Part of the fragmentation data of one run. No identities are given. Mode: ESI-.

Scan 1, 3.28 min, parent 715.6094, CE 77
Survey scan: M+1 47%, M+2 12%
n	peak_mz	I
1	78.9588	912
2	79.9572	2117
3	91.0397	327
4	92.0696	367
5	95.9522	341
6	96.9598	3691
7	117.0362	302
8	119.0498	279
9	183.0117	207
10	253.2173	446
11	265.1474	1448
12	281.2479	651
13	283.2637	10000
14	284.2669	1826
15	339.1992	328

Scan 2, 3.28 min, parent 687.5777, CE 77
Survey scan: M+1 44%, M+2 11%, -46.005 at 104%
n	peak_mz	I
1	59.0136	593
2	78.9589	459
3	79.9572	1648
4	89.0243	202
5	91.0400	432
6	92.0676	942
7	117.0362	200
8	119.0499	771
9	183.0119	546
10	253.2168	358
11	255.2047	304
12	255.2325	9243
13	255.2603	230
14	256.2358	1172
15	283.2639	10000
16	284.2671	2178
17	311.1686	972
18	312.1708	304

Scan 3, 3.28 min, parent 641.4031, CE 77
n	peak_mz	I
1	79.9572	6709
2	81.9528	380
3	95.9520	997
4	96.9598	10000
5	98.9557	471
6	265.1473	3340
7	266.1511	596
8	283.2639	3164
9	284.2673	652

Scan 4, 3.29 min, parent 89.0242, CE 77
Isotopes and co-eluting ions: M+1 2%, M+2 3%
n	peak_mz	I
1	55.1074	188
2	61.3736	212
3	65.4043	197
4	71.0136	244
5	77.2305	198
6	82.1520	200
7	89.0242	10000

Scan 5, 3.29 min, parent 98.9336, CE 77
n	peak_mz	I
1	60.9929	1750
2	67.9788	89
3	80.9230	628
4	82.9540	350
5	91.9388	123
6	92.0659	132
7	96.9178	99
8	98.9336	10000

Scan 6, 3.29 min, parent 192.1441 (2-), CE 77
n	peak_mz	I
1	59.9850	324
2	71.0137	1831
3	92.0690	270
4	127.0764	705
5	141.0919	1080
6	155.1075	393
7	169.1231	275
8	183.1387	2272
9	184.1415	358
10	192.1439	1148
11	199.1336	10000
12	200.1371	1063
13	241.1802	364
14	255.1969	727
15	269.2116	2659
16	270.2152	459
17	283.2274	1707
18	284.2312	268
19	297.2429	5161
20	298.2462	1085
21	311.2584	1256
22	312.2637	327
23	339.2903	213

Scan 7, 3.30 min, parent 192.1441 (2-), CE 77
n	peak_mz	I
1	59.9850	476
2	71.0137	1880
3	92.0696	214
4	113.0605	264
5	127.0757	771
6	141.0917	1265
7	142.0958	241
8	155.1075	339
9	183.1387	1852
10	192.1445	752
11	199.1336	10000
12	200.1371	1765
13	241.1799	264
14	255.1960	547
15	269.2115	2920
16	270.2161	828
17	283.2276	1697
18	284.2304	336
19	297.2430	5249
20	298.2459	1366
21	311.2584	1138
22	312.2621	386
23	339.2899	249

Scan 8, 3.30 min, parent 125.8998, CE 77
n	peak_mz	I
1	92.0693	121
2	125.8995	10000

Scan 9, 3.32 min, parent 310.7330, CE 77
n	peak_mz	I
1	79.9572	10000
2	80.9651	209
3	92.0658	367
4	93.0343	407
5	96.9597	320
6	114.9360	7827
7	119.0500	4709
8	120.0531	233
9	123.9018	4045
10	170.0038	208
11	183.0117	7930
12	184.0158	671
13	197.0274	427
14	212.8345	3887
15	214.8326	276
16	216.0091	271
17	221.7996	562

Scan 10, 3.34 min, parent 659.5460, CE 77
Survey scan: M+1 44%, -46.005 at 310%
n	peak_mz	I
1	59.0136	276
2	78.9587	336
3	79.9573	221
4	91.0398	260
5	92.0640	331
6	92.0704	424
7	255.2326	10000
8	255.2604	258
9	256.2363	1715
10	283.2628	560
11	374.2441	2368
12	375.2468	630

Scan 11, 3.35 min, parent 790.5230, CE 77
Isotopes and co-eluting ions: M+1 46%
n	peak_mz	I
1	71.0137	332
2	78.9589	10000
3	92.0675	602
4	125.0002	574
5	152.9957	424
6	227.2010	376
7	253.2169	2742
8	254.2204	562
9	255.2326	573
10	339.1991	300

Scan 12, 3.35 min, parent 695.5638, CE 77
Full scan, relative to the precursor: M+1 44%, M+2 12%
n	peak_mz	I
1	78.9589	1180
2	79.9572	538
3	85.9487	321
4	92.0636	545
5	92.0698	1302
6	96.9595	664
7	114.9358	348
8	199.8849	326
9	207.8696	292
10	255.1183	302
11	255.2326	9014
12	256.2357	1917
13	283.2639	10000
14	284.2670	1987
15	528.4931	354
16	601.0532	334

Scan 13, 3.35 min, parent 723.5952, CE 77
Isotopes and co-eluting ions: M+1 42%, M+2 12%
n	peak_mz	I
1	62.9639	225
2	71.0137	200
3	78.9589	5361
4	92.0663	1559
5	246.1700	258
6	255.2324	271
7	283.2639	10000
8	284.2673	2141
9	303.2317	337
10	373.0273	204
11	526.5574	233

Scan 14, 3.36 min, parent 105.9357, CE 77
n	peak_mz	I
1	62.1100	103
2	62.2837	101
3	63.9624	245
4	82.3756	118
5	95.9328	113
6	105.9357	10000

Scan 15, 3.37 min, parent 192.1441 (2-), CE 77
n	peak_mz	I
1	59.9851	488
2	71.0137	1764
3	127.0760	662
4	141.0921	1313
5	155.1075	312
6	183.1388	2048
7	184.1430	202
8	192.1433	1141
9	199.1337	10000
10	200.1367	1039
11	201.1501	351
12	255.1952	787
13	269.2122	2542
14	270.2152	420
15	283.2282	1771
16	284.2299	247
17	297.2431	5039
18	298.2467	1115
19	311.2584	1198
20	339.2907	338

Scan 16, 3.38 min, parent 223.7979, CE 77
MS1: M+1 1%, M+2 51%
n	peak_mz	I
1	81.0345	239
2	83.0501	507
3	123.9018	9590
4	125.8995	10000
5	134.8653	238
6	223.7977	726

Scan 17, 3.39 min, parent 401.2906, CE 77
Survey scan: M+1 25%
n	peak_mz	I
1	92.0692	247
2	114.9360	5200
3	116.9341	1282
4	123.9017	974
5	125.8996	459
6	203.8685	1958
7	205.8669	1164
8	212.8345	1294
9	214.8324	1445
10	283.2639	10000
11	284.2673	2406
12	301.7674	238
13	303.7662	431

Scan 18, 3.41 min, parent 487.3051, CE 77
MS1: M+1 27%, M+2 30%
n	peak_mz	I
1	60.9928	5435
2	66.9439	2168
3	68.9956	1820
4	79.9572	3794
5	80.9651	1892
6	92.0692	4314
7	102.9019	1558
8	114.9361	10000
9	123.9014	2460
10	125.8997	2097
11	203.8681	3074
12	212.8336	1700
13	281.2487	4009
14	342.9933	1201
15	380.1963	1071
16	405.2229	1526

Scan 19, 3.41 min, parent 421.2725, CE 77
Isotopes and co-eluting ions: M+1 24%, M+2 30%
n	peak_mz	I
1	61.9882	10000
2	69.8827	274
3	78.9592	320
4	79.9571	737
5	80.9650	1627
6	91.9391	437
7	96.9596	492
8	114.9360	740
9	116.9340	344
10	118.0999	315
11	142.0624	267
12	323.2944	3738
13	324.2997	940
14	367.2844	1671
15	368.2863	713
16	385.2969	1559

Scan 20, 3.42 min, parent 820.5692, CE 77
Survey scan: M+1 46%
n	peak_mz	I
1	71.0136	359
2	78.9589	10000
3	125.0007	1263
4	152.9957	548
5	163.0162	220
6	179.0110	212
7	253.2171	423
8	254.2197	282
9	255.2325	2401
10	256.2362	431
11	281.2481	2817
12	282.2515	643

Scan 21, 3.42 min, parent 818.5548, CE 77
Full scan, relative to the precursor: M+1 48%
n	peak_mz	I
1	71.0137	383
2	78.9589	10000
3	92.0675	258
4	125.0007	1091
5	152.9954	554
6	253.2168	2124
7	254.2198	355
8	255.2326	692
9	279.2325	305
10	281.2481	2333
11	282.2522	423

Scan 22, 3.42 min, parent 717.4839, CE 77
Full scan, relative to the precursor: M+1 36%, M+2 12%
n	peak_mz	I
1	78.9588	375
2	79.9572	5776
3	92.0695	418
4	95.9520	852
5	96.9598	10000
6	265.1475	3284
7	266.1504	520
8	283.2641	1014
9	284.2669	669

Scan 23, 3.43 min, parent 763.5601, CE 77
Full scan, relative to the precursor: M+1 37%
n	peak_mz	I
1	78.9589	10000
2	96.9694	478
3	125.0008	320
4	227.2014	324
5	253.2171	333

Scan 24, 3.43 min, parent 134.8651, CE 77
n	peak_mz	I
1	92.0649	63
2	92.0696	68
3	134.8651	10000

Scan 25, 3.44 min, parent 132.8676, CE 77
n	peak_mz	I
1	92.0683	76
2	132.8676	10000

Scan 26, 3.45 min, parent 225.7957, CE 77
n	peak_mz	I
1	81.0343	488
2	83.0500	945
3	123.9017	2317
4	125.8995	10000
5	127.8970	2925
6	136.8629	228
7	225.7954	547

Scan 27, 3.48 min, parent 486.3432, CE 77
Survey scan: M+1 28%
n	peak_mz	I
1	60.9929	10000
2	64.9456	1111
3	66.9437	1456
4	79.9574	496
5	92.0652	1984
6	92.0715	949
7	95.9272	797
8	96.9178	1271
9	96.9600	630
10	97.9258	1752
11	99.9256	868
12	100.9042	3074
13	102.9019	541
14	103.9472	490
15	114.9354	604
16	125.9001	567
17	183.1380	872
18	189.7817	523
19	281.2491	5659
20	282.2510	1516
21	312.3289	551
22	339.2897	1968
23	351.2122	646
24	361.2362	951
25	376.8354	548
26	403.2276	1238
27	405.2260	2522
28	406.2292	903

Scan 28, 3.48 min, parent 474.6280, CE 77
n	peak_mz	I
1	68.0709	734
2	78.9588	3010
3	89.9409	1381
4	92.0658	3060
5	114.9360	10000
6	116.9342	4181
7	123.9018	2631
8	125.8995	2723
9	127.8969	2206
10	173.0967	1090
11	205.1592	6431
12	205.8661	1447
13	206.1624	2212
14	214.8330	983
15	454.6838	670
16	457.2507	4642
17	458.2543	2058
18	458.7661	967
19	472.3513	878

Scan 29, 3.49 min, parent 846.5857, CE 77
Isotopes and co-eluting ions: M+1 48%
n	peak_mz	I
1	71.0136	323
2	78.9588	10000
3	125.0006	1366
4	152.9954	674
5	163.0162	219
6	179.0110	239
7	281.2480	6470
8	282.2516	1202

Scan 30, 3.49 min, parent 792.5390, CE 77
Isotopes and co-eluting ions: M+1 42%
n	peak_mz	I
1	71.0136	252
2	78.9588	10000
3	92.0683	215
4	125.0007	939
5	152.9952	414
6	227.2014	624
7	253.2167	1685
8	254.2198	315
9	255.2325	1628
10	256.2359	259
11	281.2486	511

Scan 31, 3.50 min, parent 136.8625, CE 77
n	peak_mz	I
1	63.8940	59
2	136.8625	10000

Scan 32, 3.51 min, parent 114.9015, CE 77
n	peak_mz	I
1	68.9956	84
2	92.0681	148
3	97.9312	202
4	114.9015	10000

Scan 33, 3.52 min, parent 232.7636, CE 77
n	peak_mz	I
1	79.9572	234
2	125.8997	205
3	132.8675	7402
4	134.8651	10000

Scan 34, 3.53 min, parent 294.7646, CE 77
n	peak_mz	I
1	78.9589	1687
2	79.9572	1116
3	96.9599	1866
4	105.9357	533
5	114.9361	10000
6	115.9392	362
7	116.9342	3271
8	123.9018	2263
9	125.8994	1647
10	148.0522	538
11	149.0568	371
12	177.0923	248
13	192.1150	421
14	193.1183	273
15	194.8682	584
16	196.8659	768
17	205.1231	261
18	205.8315	207
19	206.1264	286
20	212.8344	1023
21	214.8323	2769
22	220.1464	2059
23	221.1524	4873
24	222.1577	3630
25	223.1600	509
26	236.1051	905
27	237.1076	950

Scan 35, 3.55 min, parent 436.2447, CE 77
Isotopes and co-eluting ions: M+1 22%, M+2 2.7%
n	peak_mz	I
1	60.9929	1019
2	61.9881	717
3	78.9588	1044
4	80.9405	626
5	232.1084	1041
6	289.1795	267
7	290.1863	453
8	316.1662	323
9	374.2440	10000
10	375.2472	2942

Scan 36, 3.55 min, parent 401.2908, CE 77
n	peak_mz	I
1	114.9360	6362
2	116.9342	1354
3	123.9018	1447
4	125.8996	526
5	203.8686	2333
6	205.8668	1316
7	212.8343	1782
8	214.8322	1682
9	283.2638	10000
10	284.2672	2423
11	301.7672	222
12	303.7654	435

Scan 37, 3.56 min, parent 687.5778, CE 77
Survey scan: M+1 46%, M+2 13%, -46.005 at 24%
n	peak_mz	I
1	59.0135	538
2	78.9589	767
3	79.9573	623
4	89.0245	359
5	91.0399	434
6	92.0643	688
7	92.0705	561
8	117.0357	684
9	119.0495	218
10	126.8517	227
11	253.2160	349
12	255.2325	9956
13	256.2359	1696
14	267.1960	235
15	283.2636	10000
16	284.2670	1624
17	285.1440	246
18	311.1691	524

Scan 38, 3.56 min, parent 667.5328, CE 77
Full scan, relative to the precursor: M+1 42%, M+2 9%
n	peak_mz	I
1	78.9587	1454
2	79.9569	295
3	90.9480	205
4	92.0662	1118
5	114.9360	548
6	116.9339	323
7	174.8521	269
8	255.2325	10000
9	256.2361	1866
10	283.2648	377
11	389.1856	247

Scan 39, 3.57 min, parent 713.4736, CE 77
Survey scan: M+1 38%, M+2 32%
n	peak_mz	I
1	71.0135	975
2	78.9589	3845
3	79.9573	696
4	114.9360	1019
5	116.0399	2158
6	117.0363	10000
7	119.0499	491
8	119.9578	405
9	253.2158	1492
10	255.2339	650
11	267.0336	480
12	275.2663	482
13	281.2473	1809
14	283.2633	1066
15	339.1946	548
16	352.0549	448

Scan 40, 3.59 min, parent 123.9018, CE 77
n	peak_mz	I
1	92.0650	102
2	92.0699	88
3	100.0298	72
4	123.9017	10000

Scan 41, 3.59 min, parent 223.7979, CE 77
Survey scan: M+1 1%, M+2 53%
n	peak_mz	I
1	81.0342	384
2	83.0501	793
3	92.0673	417
4	123.9017	9336
5	125.8995	10000
6	134.8649	383
7	223.7975	682

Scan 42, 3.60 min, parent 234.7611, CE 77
n	peak_mz	I
1	79.9573	267
2	132.8676	1719
3	134.8652	10000
4	136.8625	4573
5	220.1468	324

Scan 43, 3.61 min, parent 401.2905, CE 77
n	peak_mz	I
1	92.0649	269
2	114.9361	6836
3	116.9343	1225
4	123.9017	1382
5	125.8995	573
6	203.8685	2705
7	205.8671	1500
8	212.8345	1882
9	214.8325	1777
10	283.2639	10000
11	284.2673	2651
12	301.7671	287
13	303.7649	415

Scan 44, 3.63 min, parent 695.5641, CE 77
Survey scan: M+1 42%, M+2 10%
n	peak_mz	I
1	56.0001	207
2	78.9589	778
3	92.0637	300
4	92.0697	873
5	117.0342	313
6	169.0979	307
7	181.9485	243
8	255.2048	384
9	255.2325	9370
10	255.2600	305
11	256.2361	1677
12	283.2638	10000
13	284.2668	1943
14	531.1478	230
15	587.2344	243

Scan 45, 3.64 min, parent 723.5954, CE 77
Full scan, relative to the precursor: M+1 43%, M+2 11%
n	peak_mz	I
1	78.9589	2605
2	92.0655	1149
3	169.0976	343
4	255.1138	279
5	255.2330	288
6	283.2637	10000
7	284.2670	1783
8	476.3234	202
9	504.6639	200

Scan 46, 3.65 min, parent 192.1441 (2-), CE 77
n	peak_mz	I
1	50.2742	310
2	58.0982	328
3	59.7798	350
4	59.9852	430
5	63.5873	352
6	63.9370	365
7	67.1775	305
8	71.0137	1614
9	72.8403	419
10	92.0676	765
11	98.1766	411
12	127.0761	837
13	127.6287	380
14	141.0916	1591
15	183.1389	2070
16	192.1441	1364
17	199.1335	10000
18	200.1368	1022
19	255.1965	603
20	269.2119	2729
21	283.2280	1777
22	284.2318	460
23	297.2433	5645
24	298.2462	1133
25	311.2587	913

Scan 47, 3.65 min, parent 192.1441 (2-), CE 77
n	peak_mz	I
1	59.9850	593
2	67.8534	254
3	69.2619	279
4	71.0138	1775
5	74.7263	285
6	79.8682	262
7	88.5750	258
8	92.0695	334
9	115.2512	255
10	127.0762	758
11	141.0916	1099
12	159.3100	274
13	169.1232	404
14	183.1384	2029
15	192.1438	914
16	199.1335	10000
17	200.1369	1337
18	241.1803	377
19	255.1958	762
20	269.2115	2566
21	270.2154	644
22	283.2276	1876
23	284.2303	344
24	297.2432	5146
25	298.2468	1592
26	311.2602	1337
27	312.2614	332
28	339.2887	328

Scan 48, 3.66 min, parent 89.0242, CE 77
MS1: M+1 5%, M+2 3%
n	peak_mz	I
1	60.1312	238
2	64.5494	219
3	71.0137	496
4	89.0242	10000

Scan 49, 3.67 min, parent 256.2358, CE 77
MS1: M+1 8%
n	peak_mz	I
1	60.0476	625
2	92.0666	1322
3	104.9480	788
4	256.2358	10000

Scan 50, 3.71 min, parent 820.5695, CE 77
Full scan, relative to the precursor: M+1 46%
n	peak_mz	I
1	60.9928	216
2	71.0137	401
3	78.9588	10000
4	96.9691	201
5	125.0006	1323
6	152.9955	572
7	179.0109	223
8	253.2170	478
9	254.2208	255
10	255.2326	2500
11	256.2361	398
12	281.2482	2957
13	282.2514	786

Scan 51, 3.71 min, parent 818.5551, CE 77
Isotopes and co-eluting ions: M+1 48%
n	peak_mz	I
1	60.9929	299
2	71.0136	312
3	78.9588	10000
4	92.0673	262
5	125.0005	1053
6	152.9953	622
7	253.2168	1886
8	254.2205	344
9	255.2322	808
10	279.2323	372
11	281.2480	2306
12	282.2510	433

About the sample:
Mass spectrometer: Thermo Q Exactive Orbitrap
This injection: method: MS/MS negative mode; run type: pooled QC; chromatography: HILIC; SeQuant ZIC-pHILIC (150 x 4.2 mm, 5 um); material: Cultured cells
Title: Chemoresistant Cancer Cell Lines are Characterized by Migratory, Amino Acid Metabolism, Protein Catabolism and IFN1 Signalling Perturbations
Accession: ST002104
